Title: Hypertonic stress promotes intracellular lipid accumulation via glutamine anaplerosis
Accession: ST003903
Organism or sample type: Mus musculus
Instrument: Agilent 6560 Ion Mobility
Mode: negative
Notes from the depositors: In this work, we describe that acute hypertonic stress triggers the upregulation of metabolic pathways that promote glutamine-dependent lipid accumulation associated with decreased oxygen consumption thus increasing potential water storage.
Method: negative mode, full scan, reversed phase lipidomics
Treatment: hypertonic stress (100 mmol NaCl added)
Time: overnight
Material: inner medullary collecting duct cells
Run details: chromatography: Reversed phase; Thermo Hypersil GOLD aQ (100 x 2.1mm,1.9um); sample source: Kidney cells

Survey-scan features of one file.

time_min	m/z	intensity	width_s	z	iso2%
16.89	299.012	1.2e4	12	-	-
16.89	1395.928	1.0e4	26	-	-
16.89	329.161	1.0e4	26	-	-
16.91	413.012	1.7e4	444	-	-
16.91	501.022	1.6e4	445	-	-
16.91	807.048	1.4e4	447	-	-
16.91	821.049	1.4e4	450	-	-
16.91	773.045	1.3e4	450	-	-
16.91	861.053	1.3e4	374	-	-
16.91	271.004	1.1e4	16	-	-
16.91	1147.074	9.3e3	376	-	-
16.91	1151.072	8.2e3	44	-	-
16.93	385.011	1.6e4	446	-	-
16.93	827.050	1.4e4	447	-	-
16.93	425.013	1.4e4	200	-	-
16.93	305.020	1.3e4	10	-	-
16.93	303.004	1.3e4	36	-	-
16.93	979.063	1.2e4	432	-	-
16.93	1129.075	9.7e3	382	-	-
16.94	339.007	2.0e4	444	-	-
16.94	305.006	1.4e4	10	-	-
16.94	819.049	1.4e4	439	-	-
16.94	905.056	1.2e4	450	-	-
16.94	887.054	1.2e4	443	-	-
16.94	1396.933	1.0e4	21	-	-
16.94	233.004	9.7e3	57	-	-
16.94	1141.075	8.3e3	42	-	-
16.94	1023.806	8.2e3	4	-	-
16.96	497.022	1.8e4	446	-	-
16.96	505.018	1.7e4	447	-	-
16.96	489.019	1.4e4	445	-	-
16.96	1157.078	9.2e3	283	-	-
16.96	166.994	8.6e3	16	-	-
16.96	1169.079	7.7e3	16	-	-
16.97	380.999	1.7e4	14	-	-
16.97	272.997	1.4e4	32	-	-
16.97	218.997	1.3e4	6	-	-
16.97	949.060	1.2e4	451	-	-
16.97	1045.064	9.9e3	88	-	-
16.97	178.995	9.3e3	16	-	-
16.97	170.988	9.1e3	12	-	-
16.99	361.009	1.5e4	213	-	-
16.99	241.008	1.4e4	67	-	-
16.99	921.058	1.2e4	451	-	-
16.99	925.058	1.2e4	425	-	-
16.99	1011.065	1.1e4	390	-	-
16.99	1121.073	8.9e3	328	-	-
16.99	373.187	8.6e3	8	-	-
16.99	211.000	8.5e3	22	-	-
16.99	1175.075	8.2e3	14	-	-
16.99	1203.083	8.0e3	9	-	-
17.01	1447.962	2.4e4	19	1	-
17.01	244.986	1.8e4	17	-	-
17.01	659.035	1.5e4	443	-	-
17.01	789.046	1.4e4	453	-	-
17.01	245.001	1.4e4	17	-	-
17.01	273.008	1.4e4	48	-	-
17.01	759.043	1.4e4	432	-	-
17.01	235.000	1.1e4	101	-	-
17.01	1047.065	1.0e4	393	-	-
17.02	469.020	1.8e4	444	-	-
17.02	445.014	1.7e4	448	-	-
17.02	579.028	1.7e4	134	-	-
17.02	321.007	1.5e4	105	-	-
17.02	651.034	1.5e4	446	-	-
17.02	180.991	1.4e4	440	-	-
17.02	209.003	1.2e4	153	-	-
17.02	917.888	1.2e4	15	1	-
17.02	251.002	1.1e4	12	-	-
17.02	981.062	1.1e4	397	-	-
17.02	1127.075	9.1e3	381	-	-
17.02	859.845	8.5e3	10	-	-
17.04	232.985	1.2e4	44	-	-
17.04	260.997	1.1e4	27	-	-
17.04	1125.072	8.0e3	31	-	-
17.04	257.139	7.7e3	5	-	-
17.06	966.789	2.1e4	8	1	-
17.06	427.015	1.6e4	444	-	-
17.06	533.024	1.5e4	447	-	-
17.06	294.994	1.3e4	10	-	-
17.06	229.007	8.1e3	12	-	-
17.06	1189.079	7.7e3	12	-	-
17.07	335.006	1.6e4	446	-	-
17.07	703.040	1.4e4	446	-	-
17.07	273.015	1.2e4	32	-	-
17.07	1161.076	8.6e3	376	-	-
17.09	280.995	2.3e4	126	-	-
17.09	375.006	1.5e4	446	-	-
17.09	613.029	1.5e4	446	-	-
17.09	644.962	1.1e4	27	-	-
17.09	1077.068	9.9e3	390	-	-
17.09	994.936	9.0e3	58	-	-
17.11	565.026	1.6e4	443	-	-
17.11	304.997	1.4e4	16	-	-
17.11	1473.979	9.0e3	12	-	-
17.11	1155.077	8.3e3	35	-	-
17.12	633.033	1.5e4	447	-	-
17.12	587.027	1.5e4	447	-	-
17.12	1205.081	8.3e3	17	-	-
17.14	942.712	1.8e4	27	1	-
17.14	859.052	1.2e4	427	-	-
17.14	251.010	9.5e3	4	-	-
17.16	369.002	1.7e4	34	-	-
17.16	581.020	1.5e4	122	-	-
17.16	968.802	1.4e4	10	1	-
17.16	241.005	1.3e4	26	-	-
17.16	699.039	1.3e4	447	-	-
17.16	212.999	1.1e4	11	-	-
17.16	1103.071	9.6e3	374	-	-
17.17	353.007	1.6e4	102	-	-
17.17	589.030	1.5e4	447	-	-
17.17	231.004	1.4e4	151	-	-
17.17	439.014	1.4e4	113	-	-
17.17	1094.930	1.4e4	156	-	-
17.17	305.020	1.2e4	16	-	-
17.17	1201.082	7.8e3	32	-	-
17.19	230.988	2.0e4	145	-	-
17.19	294.998	1.6e4	57	-	-
17.19	292.998	1.2e4	99	-	-
17.19	211.000	7.9e3	9	-	-
17.19	1193.080	7.8e3	30	-	-
17.21	843.853	2.5e4	22	1	-
17.21	1010.814	1.9e4	7	1	-
17.21	619.031	1.5e4	447	-	-
17.21	763.044	1.3e4	449	-	-
17.21	266.988	1.3e4	36	-	-
17.21	311.004	1.1e4	118	-	-
17.21	1163.072	8.3e3	49	-	-
17.22	894.943	2.3e4	109	-	-
17.22	844.947	2.1e4	105	-	-
17.22	887.721	1.8e4	25	1	-
17.22	242.988	1.5e4	20	-	-
17.22	337.007	1.5e4	36	-	-
17.22	835.051	1.3e4	450	-	-
17.22	833.051	1.3e4	435	-	-
17.22	863.054	1.2e4	448	-	-
17.22	1400.959	1.1e4	12	-	-
17.22	1394.913	1.1e4	16	-	-
17.22	222.999	1.0e4	76	-	-
17.22	1063.068	9.9e3	390	-	-
17.22	845.616	8.9e3	41	-	-
17.22	1109.072	8.9e3	59	-	-
17.24	245.002	1.4e4	12	-	-
17.24	274.997	1.3e4	15	-	-
17.24	337.027	1.3e4	13	-	-
17.24	251.002	1.3e4	31	-	-
17.24	263.001	1.2e4	8	-	-
17.24	909.057	1.2e4	443	-	-
17.24	260.996	9.2e3	17	-	-
17.26	1345.915	1.6e4	20	1	-
17.26	605.030	1.4e4	427	-	-
17.26	744.955	1.4e4	128	-	-
17.26	327.003	1.3e4	72	-	-
17.26	315.006	1.3e4	71	-	-
17.26	266.999	1.1e4	15	-	-
17.26	261.000	1.0e4	14	-	-
17.26	220.985	1.0e4	92	-	-
17.26	270.997	9.6e3	7	-	-
17.26	1179.079	7.8e3	8	-	-
17.27	607.032	1.4e4	421	-	-
17.27	250.994	1.1e4	15	-	-
17.29	1183.081	8.0e3	9	-	-
17.31	481.009	1.7e4	118	-	-
17.31	591.030	1.5e4	445	-	-
17.31	873.863	1.5e4	15	1	-
17.31	337.001	1.4e4	9	-	-
17.31	803.048	1.3e4	449	-	-
17.31	694.959	1.3e4	99	-	-
17.31	185.028	8.5e3	7	-	-
17.32	254.987	1.3e4	9	-	-
17.32	329.160	9.0e3	14	-	-
17.34	657.036	1.5e4	445	-	-
17.36	661.686	1.7e4	26	1	-
17.36	876.696	1.7e4	30	-	-
17.36	1025.822	1.3e4	6	1	-
17.36	299.150	9.2e3	12	-	-
17.36	201.113	8.5e3	17	-	-
17.39	313.238	1.1e4	22	-	-
17.41	273.134	1.7e4	398	-	-
17.41	1165.076	8.2e3	7	-	-
17.41	387.202	8.0e3	8	-	-
17.42	257.139	9.0e3	23	-	-
17.42	327.253	8.6e3	9	-	-
17.44	1449.976	2.5e4	34	1	-
17.44	1475.993	1.2e4	22	1	-
17.44	369.192	8.8e3	10	-	-
17.46	127.040	7.7e3	8	-	-
17.47	675.699	1.3e4	41	-	-
17.49	264.995	1.4e4	17	-	-
17.49	270.999	9.2e3	10	-	-
17.51	331.001	2.1e4	393	-	-
17.51	244.986	1.8e4	54	-	-
17.51	305.021	1.1e4	7	-	-
17.51	267.005	1.1e4	10	-	-
17.51	1385.947	1.1e4	11	1	-
17.51	595.411	9.0e3	13	-	-
17.51	111.045	8.4e3	8	-	-
17.51	317.160	8.2e3	16	-	-
17.52	1143.077	9.1e3	366	-	-
17.52	232.985	8.7e3	27	-	-
17.52	790.591	8.1e3	7	-	-
17.54	848.673	2.1e4	43	1	-
17.54	283.004	1.4e4	200	-	-
17.54	775.045	1.4e4	450	-	-
17.54	304.997	1.3e4	24	-	-
17.54	263.003	1.3e4	45	-	-
17.54	829.050	1.3e4	451	-	-
17.54	951.060	1.2e4	446	-	-
17.54	1025.066	1.0e4	398	-	-
17.56	691.037	1.4e4	446	-	-
17.56	599.028	1.4e4	451	-	-
17.56	735.044	1.4e4	451	-	-
17.56	1093.071	9.6e3	334	-	-
17.57	337.006	1.5e4	30	-	-
17.57	503.020	1.5e4	441	-	-
17.57	521.023	1.4e4	440	-	-
17.57	653.036	1.4e4	448	-	-
17.57	865.053	1.3e4	447	-	-
17.57	857.052	1.3e4	425	-	-
17.57	813.049	1.3e4	450	-	-
17.57	867.054	1.2e4	451	-	-
17.57	266.988	1.1e4	10	-	-
17.57	969.061	1.1e4	437	-	-
17.57	1089.069	1.0e4	394	-	-
17.57	1171.080	8.9e3	323	-	-
17.59	380.998	1.8e4	38	-	-
17.59	631.029	1.4e4	382	-	-
17.59	771.046	1.4e4	448	-	-
17.59	907.057	1.2e4	450	-	-
17.59	261.000	1.1e4	13	-	-
17.59	266.999	1.1e4	8	-	-
17.59	1021.066	1.1e4	382	-	-
17.59	1065.069	9.4e3	390	-	-
17.59	1133.073	9.4e3	388	-	-
17.59	201.113	8.8e3	14	-	-
17.59	1213.084	7.8e3	7	-	-
17.59	1185.081	7.8e3	17	-	-
17.61	683.037	1.5e4	445	-	-
17.61	839.051	1.3e4	447	-	-
17.61	875.054	1.2e4	446	-	-
17.61	680.960	9.3e3	8	-	-
17.61	251.010	9.0e3	6	-	-
17.61	1149.076	8.9e3	33	-	-
17.61	229.007	8.5e3	29	-	-
17.62	794.951	1.7e4	107	-	-
17.62	495.019	1.5e4	403	-	-
17.64	242.991	1.6e4	14	-	-
17.64	1447.960	1.6e4	25	1	-
17.64	699.480	1.4e4	26	2	-
17.64	481.004	1.4e4	10	-	-
17.64	731.041	1.3e4	448	-	-
17.64	1007.065	1.1e4	400	-	-
17.64	994.936	1.1e4	24	-	-
17.64	1053.069	9.7e3	405	-	-
17.64	1135.072	8.8e3	64	-	-
17.64	1159.078	8.5e3	359	-	-
17.64	1165.078	8.1e3	16	-	-
17.65	1191.081	8.4e3	20	-	-
17.65	1167.078	7.9e3	21	-	-
17.67	1421.945	2.2e4	24	1	-
17.67	725.041	1.5e4	445	-	-
17.67	751.043	1.4e4	446	-	-
17.67	873.053	1.3e4	396	-	-
17.67	869.053	1.2e4	446	-	-
17.67	915.057	1.2e4	451	-	-
17.67	644.961	1.1e4	17	-	-
17.67	712.486	1.1e4	15	-	-
17.67	1039.067	1.0e4	394	-	-
17.67	1131.073	1.0e4	389	-	-
17.67	271.003	9.7e3	7	-	-
17.67	211.000	9.5e3	21	-	-
17.67	240.992	9.5e3	8	-	-
17.67	1151.076	8.4e3	20	-	-
17.67	1187.082	8.3e3	72	-	-
17.69	845.050	1.3e4	441	-	-
17.69	849.053	1.3e4	446	-	-
17.69	315.003	1.2e4	9	-	-
17.69	943.059	1.2e4	438	-	-
17.69	927.059	1.2e4	447	-	-
17.69	1001.061	1.1e4	428	-	-
17.69	279.002	1.1e4	47	-	-
17.69	1061.067	9.7e3	390	-	-
17.69	1123.074	9.0e3	346	-	-
17.69	1199.082	7.7e3	6	-	-
17.70	481.010	1.6e4	24	-	-
17.70	573.028	1.5e4	451	-	-
17.70	266.988	1.4e4	12	-	-
17.70	953.060	1.2e4	442	-	-
17.70	272.997	1.2e4	11	-	-
17.70	891.055	1.2e4	458	-	-
17.70	305.020	1.1e4	13	-	-
17.70	1177.080	8.0e3	47	-	-
17.70	202.995	7.9e3	9	-	-
17.72	242.989	1.6e4	21	-	-
17.72	267.006	1.1e4	12	-	-
17.72	212.998	1.0e4	40	-	-
17.72	1119.073	9.9e3	368	-	-
17.72	1115.073	9.5e3	377	-	-
17.74	545.023	1.6e4	443	-	-
17.74	254.987	1.5e4	21	-	-
17.74	825.049	1.3e4	447	-	-
17.74	1029.064	1.1e4	439	-	-
17.74	1145.075	9.4e3	375	-	-
17.75	431.005	1.6e4	152	-	-
17.75	459.018	1.4e4	177	-	-
17.75	294.997	1.3e4	61	-	-
17.75	1137.075	8.1e3	36	-	-
17.75	1201.082	8.1e3	22	-	-
17.77	531.020	1.7e4	444	-	-
17.77	733.042	1.5e4	445	-	-
17.77	241.005	1.2e4	15	-	-
17.77	937.058	1.1e4	441	-	-
17.77	255.004	1.1e4	11	-	-
17.77	1073.068	9.8e3	392	-	-
17.77	260.997	9.1e3	8	-	-
17.77	790.594	8.8e3	12	-	-
17.77	1189.080	8.3e3	53	-	-
17.77	1155.078	8.1e3	17	-	-
17.79	367.009	1.6e4	445	-	-
17.79	453.015	1.5e4	443	-	-
17.79	525.024	1.5e4	444	-	-
17.79	761.044	1.4e4	449	-	-
17.79	855.052	1.3e4	448	-	-
17.79	965.061	1.1e4	443	-	-
17.79	1015.063	1.1e4	398	-	-
17.79	1055.070	9.8e3	394	-	-
17.79	1071.069	9.6e3	391	-	-
17.80	799.049	1.3e4	453	-	-
17.80	1107.071	9.2e3	369	-	-
17.82	111.045	8.5e3	8	-	-
17.84	885.900	1.8e4	24	1	-
17.84	262.994	1.1e4	9	-	-
17.84	915.909	8.7e3	13	-	-
17.87	215.129	8.3e3	11	-	-
17.90	699.985	1.1e4	5	-	-
17.90	173.045	8.2e3	13	-	-
17.92	1478.011	1.1e4	30	1	-
17.92	816.578	8.5e3	28	-	-
17.94	1439.996	1.1e4	13	1	-
17.94	845.611	8.0e3	11	-	-
17.99	327.254	8.5e3	24	-	-
18.00	299.150	7.9e3	23	-	-
18.02	703.733	1.5e4	29	-	-
18.04	257.175	9.5e3	21	-	-
18.04	233.004	8.6e3	7	-	-
18.05	244.995	1.4e4	18	-	-
18.05	271.191	1.2e4	399	-	-
18.05	329.160	1.1e4	322	-	-
18.05	285.207	1.1e4	360	-	-
18.05	313.238	1.1e4	64	-	-
18.05	292.995	1.0e4	7	-	-
18.05	201.113	9.7e3	18	-	-
18.05	185.082	9.5e3	72	-	-
18.05	373.186	9.2e3	39	-	-
18.05	431.227	7.7e3	10	-	-
18.07	127.040	8.2e3	18	-	-
18.07	387.201	8.0e3	25	-	-
18.09	419.014	1.5e4	33	-	-
18.09	429.016	1.5e4	229	-	-
18.09	705.040	1.4e4	445	-	-
18.09	711.039	1.4e4	446	-	-
18.09	871.054	1.3e4	453	-	-
18.09	337.028	1.1e4	21	-	-
18.09	270.998	8.9e3	10	-	-
18.09	489.272	8.4e3	14	-	-
18.10	431.010	1.6e4	23	-	-
18.10	805.047	1.3e4	448	-	-
18.10	273.008	1.2e4	23	-	-
18.10	369.192	8.6e3	26	-	-
18.10	595.410	8.5e3	13	-	-
18.12	893.056	1.3e4	451	-	-
18.12	919.057	1.2e4	440	-	-
18.12	1144.927	1.2e4	273	-	-
18.12	459.228	7.9e3	28	-	-
18.14	463.017	1.7e4	439	-	-
18.14	477.020	1.6e4	451	-	-
18.14	315.006	1.4e4	62	-	-
18.14	1294.916	1.1e4	155	-	-
18.14	794.951	1.0e4	22	-	-
18.14	1101.072	9.7e3	377	-	-
18.14	1085.072	9.6e3	383	-	-
18.15	481.018	1.6e4	295	-	-
18.15	439.015	1.4e4	50	-	-
18.15	689.039	1.4e4	446	-	-
18.15	491.019	1.4e4	447	-	-
18.15	769.045	1.4e4	450	-	-
18.15	797.048	1.4e4	447	-	-
18.15	717.042	1.4e4	445	-	-
18.15	1094.930	1.3e4	278	-	-
18.15	831.050	1.3e4	445	-	-
18.15	961.061	1.1e4	441	-	-
18.15	1244.920	1.1e4	153	-	-
18.15	1023.066	1.0e4	417	-	-
18.15	1141.078	8.7e3	320	-	-
18.17	513.022	1.6e4	402	-	-
18.17	647.034	1.4e4	450	-	-
18.17	304.998	1.4e4	21	-	-
18.17	242.987	1.3e4	12	-	-
18.17	749.044	1.3e4	403	-	-
18.17	935.059	1.1e4	441	-	-
